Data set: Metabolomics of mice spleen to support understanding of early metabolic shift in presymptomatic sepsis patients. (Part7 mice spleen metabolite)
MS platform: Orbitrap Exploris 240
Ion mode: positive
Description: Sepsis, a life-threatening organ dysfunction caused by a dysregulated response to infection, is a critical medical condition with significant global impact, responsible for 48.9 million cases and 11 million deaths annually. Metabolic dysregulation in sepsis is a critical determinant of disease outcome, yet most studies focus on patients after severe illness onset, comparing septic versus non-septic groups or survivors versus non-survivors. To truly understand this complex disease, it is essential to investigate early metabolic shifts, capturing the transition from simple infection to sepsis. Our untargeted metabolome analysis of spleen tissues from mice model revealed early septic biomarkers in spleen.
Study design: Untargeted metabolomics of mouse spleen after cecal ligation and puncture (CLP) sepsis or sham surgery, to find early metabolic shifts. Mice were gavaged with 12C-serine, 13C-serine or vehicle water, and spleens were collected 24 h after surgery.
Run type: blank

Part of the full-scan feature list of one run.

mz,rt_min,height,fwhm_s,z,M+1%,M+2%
165.076,7.17,1.5e5,3,-,-,-
97.065,7.17,1.4e5,54,-,-,-
135.080,7.17,1.1e5,3,-,-,-
333.300,7.17,8.6e4,197,-,-,-
213.160,7.17,8.6e4,3,-,-,-
198.185,7.17,6.4e4,167,-,-,-
332.860,7.17,5.2e4,8,-,-,-
191.104,7.18,3.0e5,5,-,-,-
163.075,7.18,2.5e5,6,-,-,-
830.555,7.18,1.4e5,3,-,-,-
197.117,7.19,1.3e5,25,-,-,-
158.118,7.19,7.7e4,4,-,-,-
112.039,7.19,7.7e4,65,-,-,-
228.149,7.20,3.6e5,3,-,-,-
99.080,7.20,1.4e5,14,-,-,-
115.037,7.20,1.1e5,79,-,-,-
139.075,7.20,1.0e5,54,-,-,-
474.327,7.20,8.2e4,3,-,-,-
643.406,7.21,3.9e5,3,2,66,-
434.275,7.21,3.5e5,3,-,-,-
117.091,7.21,2.8e5,7,-,-,-
320.170,7.21,2.0e5,3,-,-,-
139.112,7.21,1.5e5,17,-,-,-
255.122,7.21,8.9e4,7,-,-,-
152.107,7.21,8.0e4,4,-,-,-
233.115,7.22,3.3e5,3,-,-,-
665.420,7.22,3.0e5,3,2,67,-
145.101,7.22,2.0e5,3,-,-,-
449.625,7.22,1.5e5,3,-,-,-
128.071,7.22,9.6e4,109,-,-,-
283.153,7.22,6.5e4,5,-,-,-
148.097,7.22,5.8e4,3,-,-,-
252.159,7.22,5.5e4,4,-,-,-
207.099,7.23,1.4e5,5,-,-,-
175.133,7.23,1.3e5,5,-,-,-
180.102,7.23,1.1e5,7,-,-,-
159.102,7.23,5.9e4,4,-,-,-
98.984,7.24,3.3e5,3,-,-,-
235.154,7.24,2.1e5,5,-,-,-
709.445,7.24,2.0e5,3,-,-,-
687.935,7.24,1.7e5,3,-,-,-
131.107,7.24,1.5e5,5,-,-,-
295.211,7.24,9.9e4,4,-,-,-
239.126,7.24,9.5e4,24,-,-,-
288.922,7.24,6.4e4,5,-,-,-
478.975,7.25,2.0e5,3,-,-,-
257.137,7.25,1.4e5,7,-,-,-
198.149,7.25,8.4e4,7,-,-,-
336.165,7.27,4.4e5,3,-,-,-
201.089,7.27,3.5e5,3,-,-,-
493.651,7.27,2.3e5,3,-,-,-
753.473,7.27,2.2e5,3,-,-,-
488.158,7.27,1.6e5,3,-,-,-
199.132,7.27,1.5e5,6,-,-,-
127.112,7.27,9.2e4,11,-,-,-
163.039,7.27,7.3e4,7,-,-,-
133.065,7.28,3.9e5,3,-,-,-
142.123,7.28,2.6e5,3,-,-,-
193.122,7.28,2.5e5,4,-,-,-
191.104,7.28,2.0e5,3,-,-,-
792.817,7.28,1.6e5,3,-,-,-
181.071,7.28,1.3e5,3,-,-,-
131.961,7.28,8.3e4,44,-,-,-
331.248,7.28,7.4e4,6,-,-,-
189.112,7.29,4.5e5,3,-,-,-
171.102,7.29,4.4e5,4,-,-,-
123.117,7.29,4.3e5,11,-,-,-
537.676,7.29,2.8e5,3,-,-,-
217.143,7.29,2.1e5,3,-,-,-
170.154,7.29,2.1e5,3,-,-,-
165.127,7.29,1.3e5,5,-,-,-
450.825,7.29,1.1e5,23,-,-,-
134.959,7.29,7.3e4,5,-,-,-
233.078,7.30,2.6e5,3,-,-,-
242.175,7.30,2.5e5,3,-,-,-
200.107,7.30,2.1e5,5,-,-,-
243.123,7.30,1.9e5,5,-,-,-
226.191,7.31,4.1e5,3,-,-,-
320.170,7.31,2.8e5,3,-,-,-
819.211,7.31,1.6e5,5,-,-,-
279.102,7.31,1.1e5,11,-,-,-
173.117,7.32,3.7e5,7,-,-,-
819.268,7.32,2.1e5,4,-,-,-
775.988,7.32,1.8e5,5,-,-,-
239.164,7.32,1.2e5,3,-,-,-
154.123,7.33,3.1e5,5,-,-,-
640.395,7.33,1.9e5,5,-,-,-
842.032,7.33,1.5e5,4,-,-,-
236.072,7.33,1.0e5,71,-,-,-
135.080,7.34,1.9e5,3,-,-,-
781.827,7.34,1.6e5,3,-,-,-
297.204,7.34,1.2e5,11,-,-,-
213.112,7.35,1.8e5,5,-,-,-
163.039,7.36,3.2e5,3,-,-,-
228.149,7.36,2.7e5,3,-,-,-
240.157,7.37,3.0e5,3,-,-,-
87.044,7.37,2.4e5,7,-,-,-
184.133,7.37,1.6e5,6,-,-,-
191.143,7.39,2.2e5,3,-,-,-
85.065,7.40,3.7e5,4,-,-,-
215.164,7.40,3.2e5,3,-,-,-
147.117,7.40,2.9e5,3,-,-,-
133.086,7.40,2.3e5,4,-,-,-
119.086,7.41,2.4e5,3,-,-,-
187.133,7.42,3.0e5,5,-,-,-
136.022,7.43,1.9e5,8,-,-,-
766.954,7.44,4.4e5,4,-,-,-
767.137,7.44,3.6e5,3,-,-,-
767.174,7.44,3.4e5,3,-,-,-
141.091,7.45,1.7e5,7,-,-,-
331.209,7.47,2.0e5,3,-,-,-
155.143,7.48,4.2e5,3,-,-,-
86.096,7.48,1.1e5,4,-,-,-
85.065,7.50,1.3e5,5,-,-,-
193.122,7.50,1.3e5,4,-,-,-
167.107,7.51,4.1e5,19,-,-,-
125.096,7.51,1.6e5,5,-,-,-
237.148,7.51,1.5e5,5,-,-,-
141.102,7.51,1.5e5,15,-,-,-
203.128,7.51,1.2e5,5,-,-,-
100.076,7.53,2.1e5,17,-,-,-
269.138,7.53,2.1e5,3,-,-,-
215.128,7.53,1.8e5,3,-,-,-
118.979,7.53,1.5e5,5,-,-,-
293.196,7.54,4.5e5,4,-,-,-
253.142,7.54,1.8e5,11,-,-,-
185.153,7.55,1.9e5,4,-,-,-
226.141,7.55,1.8e5,15,-,-,-
179.064,7.55,1.4e5,14,-,-,-
141.000,7.57,4.1e5,3,-,-,-
596.364,7.57,3.7e5,3,-,-,-
209.116,7.57,1.7e5,4,-,-,-
223.169,7.57,1.5e5,11,-,-,-
119.959,7.57,1.2e5,9,-,-,-
460.781,7.57,1.1e5,6,-,-,-
151.112,7.58,4.3e5,5,-,-,-
97.065,7.58,1.4e5,9,-,-,-
179.143,7.59,2.8e5,9,-,-,-
161.132,7.59,2.0e5,3,-,-,-
728.443,7.61,4.2e5,3,-,-,-
99.044,7.61,1.3e5,7,-,-,-
238.178,7.62,3.9e5,3,-,-,-
225.110,7.62,3.3e5,3,-,-,-
217.143,7.62,2.9e5,3,-,-,-
198.185,7.62,2.0e5,3,-,-,-
125.096,7.62,1.6e5,7,-,-,-
213.149,7.63,2.8e5,28,-,-,-
139.112,7.63,1.7e5,9,-,-,-
153.091,7.63,1.5e5,16,-,-,-
85.065,7.65,1.3e5,6,-,-,-
593.370,7.66,3.9e5,3,-,-,-
271.190,7.66,2.3e5,7,-,-,-
232.191,7.66,2.1e5,5,-,-,-
194.116,7.66,1.7e5,16,-,-,-
209.115,7.67,3.1e5,3,-,-,-
137.096,7.67,2.8e5,12,-,-,-
223.132,7.67,2.5e5,7,-,-,-
311.183,7.67,2.3e5,6,-,-,-
239.164,7.67,2.3e5,16,-,-,-
173.117,7.67,2.1e5,8,-,-,-
283.263,7.67,1.6e5,15,-,-,-
201.148,7.68,3.7e5,6,-,-,-
536.406,7.68,3.0e5,3,-,-,-
353.266,7.68,2.3e5,11,-,-,-
240.196,7.68,1.9e5,4,-,-,-
848.006,7.68,1.9e5,5,-,-,-
226.951,7.68,1.8e5,17,-,-,-
196.170,7.68,1.7e5,17,-,-,-
372.244,7.68,1.5e5,6,-,-,-
231.159,7.68,1.5e5,5,-,-,-
261.110,7.69,3.3e5,3,-,-,-
239.128,7.69,3.1e5,3,-,-,-
436.254,7.69,2.3e5,3,-,-,-
153.127,7.69,2.1e5,3,-,-,-
118.979,7.69,1.6e5,8,-,-,-
309.204,7.69,1.4e5,5,-,-,-
304.248,7.69,1.4e5,5,-,-,-
130.086,7.69,1.3e5,6,-,-,-
117.091,7.71,1.7e5,3,-,-,-
174.128,7.72,1.6e5,19,-,-,-
256.191,7.73,2.6e5,5,-,-,-
381.298,7.73,2.1e5,12,-,-,-
227.164,7.73,1.9e5,15,-,-,-
199.180,7.75,4.3e5,5,-,-,-
97.101,7.76,4.1e5,3,-,-,-
246.222,7.76,3.9e5,3,-,-,-
203.086,7.76,3.4e5,9,-,-,-
151.148,7.76,3.4e5,5,-,-,-
119.086,7.76,2.6e5,3,-,-,-
121.101,7.76,2.3e5,24,-,-,-
658.288,7.77,4.1e5,3,-,-,-
780.583,7.77,2.3e5,5,-,-,-
115.075,7.77,2.2e5,19,-,-,-
255.158,7.78,4.4e5,7,-,-,-
123.080,7.78,2.7e5,63,-,-,-
221.154,7.78,2.0e5,14,-,-,-
195.138,7.79,3.7e5,10,-,-,-
217.143,7.79,3.1e5,4,-,-,-
617.357,7.79,2.2e5,3,-,-,-
255.195,7.80,2.3e5,4,-,-,-
